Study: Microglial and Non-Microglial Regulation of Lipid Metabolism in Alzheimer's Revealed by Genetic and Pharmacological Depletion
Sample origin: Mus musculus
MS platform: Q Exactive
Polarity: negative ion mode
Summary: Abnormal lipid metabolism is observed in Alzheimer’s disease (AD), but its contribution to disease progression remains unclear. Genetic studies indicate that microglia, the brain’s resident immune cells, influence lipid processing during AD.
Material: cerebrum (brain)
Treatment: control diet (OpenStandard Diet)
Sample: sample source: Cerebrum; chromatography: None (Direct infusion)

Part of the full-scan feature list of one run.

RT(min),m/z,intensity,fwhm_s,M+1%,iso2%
3.21,774.542,7.0e4,3,63,-
3.21,762.505,6.1e4,3,-,-
3.21,746.510,5.7e4,3,-,-
3.21,750.542,5.6e4,2,-,-
3.21,887.476,4.7e4,2,-,-
3.21,833.515,4.6e4,11,-,-
3.21,832.547,4.2e4,6,-,-
3.21,878.495,4.1e4,5,-,-
3.21,726.542,4.0e4,3,-,-
3.21,773.530,3.9e4,7,-,-
3.21,723.494,3.9e4,3,-,-
3.21,632.327,3.8e4,2,-,-
3.22,835.530,1.3e6,9,-,-
3.22,885.547,9.3e5,6,55,-
3.22,778.512,3.2e5,6,-,-
3.22,708.435,1.3e5,11,46,-
3.22,694.472,1.1e5,6,-,-
3.22,884.534,9.9e4,6,-,-
3.22,747.515,9.5e4,6,-,-
3.22,837.534,7.7e4,3,10,-
3.22,745.483,6.6e4,6,-,-
3.22,973.781,6.0e4,3,57,-
3.22,749.993,4.8e4,3,-,-
3.22,749.477,4.6e4,3,-,-
3.22,881.515,3.7e4,6,-,-
3.22,736.483,3.6e4,3,-,-
3.22,859.521,3.6e4,6,-,-
3.23,794.545,4.3e4,10,-,-
3.26,834.526,2.9e6,5,-,-
3.26,572.307,8.6e5,6,31,6
3.26,788.542,6.6e5,5,51,25
3.26,836.532,4.3e5,5,-,-
3.26,686.474,3.3e5,5,42,10
3.26,628.369,2.7e5,5,34,10
3.26,810.526,2.3e5,5,50,13
3.26,888.621,2.3e5,4,63,-
3.26,883.531,2.2e5,5,-,-
3.26,838.557,2.1e5,5,50,-
3.26,602.317,1.7e5,6,32,-
3.26,887.553,1.7e5,5,-,-
3.26,726.369,1.5e5,5,43,-
3.26,766.537,1.5e5,4,42,-
3.26,748.473,1.4e5,5,40,12
3.26,658.380,1.4e5,5,27,9
3.26,858.519,1.2e5,5,-,-
3.26,774.542,1.0e5,4,44,20
3.26,916.849,1.0e5,5,-,-
3.26,832.511,9.6e4,4,50,-
3.26,857.465,7.8e4,3,54,-
3.26,762.506,7.7e4,4,50,-
3.26,746.510,7.6e4,4,-,-
3.26,824.542,7.4e4,5,-,-
3.26,756.380,7.4e4,4,-,-
3.26,726.542,5.6e4,4,57,-
3.26,673.392,5.2e4,5,-,-
3.26,865.499,5.2e4,5,-,-
3.26,761.514,5.0e4,5,-,-
3.26,772.526,4.9e4,4,-,-
3.26,820.510,4.7e4,5,-,-
3.26,948.838,4.6e4,5,-,-
3.26,827.455,4.5e4,5,-,-
3.26,887.476,4.5e4,5,41,-
3.26,909.547,4.3e4,4,44,-
3.26,816.573,4.2e4,5,64,-
3.26,814.559,3.9e4,4,40,-
3.27,982.840,1.8e5,5,17,-
3.27,750.542,5.5e4,4,54,-
3.35,679.436,1.3e6,10,-,-
3.35,972.831,1.5e5,3,-,-
3.35,619.414,1.3e5,4,-,-
3.35,578.273,1.1e5,3,-,-
3.35,762.505,5.9e4,7,-,-
3.35,825.545,5.0e4,7,-,-
3.35,974.828,4.9e4,3,-,-
3.35,878.495,4.8e4,7,-,-
3.35,804.515,4.3e4,7,50,-
3.35,726.541,4.2e4,7,-,-
3.35,988.841,4.1e4,5,-,-
3.35,709.368,4.0e4,3,33,-
3.35,892.928,3.9e4,22,-,-
3.35,651.385,3.6e4,3,-,-
3.36,775.545,4.0e4,7,-,-
3.43,834.526,3.6e6,7,51,15
3.43,678.433,3.4e6,7,-,-
3.43,885.547,1.4e6,3,52,14
3.43,788.542,8.3e5,7,47,16
3.43,778.512,4.7e5,2,41,-
3.43,693.468,4.0e5,2,37,9
3.43,857.515,3.2e5,3,46,13
3.43,680.439,3.2e5,7,-,-
3.43,888.621,3.1e5,3,55,22
3.43,883.531,3.0e5,7,48,-
3.43,810.526,2.8e5,7,51,14
3.43,838.557,2.4e5,7,54,-
3.43,708.435,2.1e5,2,43,31
3.43,591.401,1.9e5,8,-,-
3.43,744.480,1.9e5,10,-,-
3.43,848.541,1.5e5,3,53,13
3.43,787.530,1.5e5,7,-,-
3.43,766.536,1.3e5,7,-,-
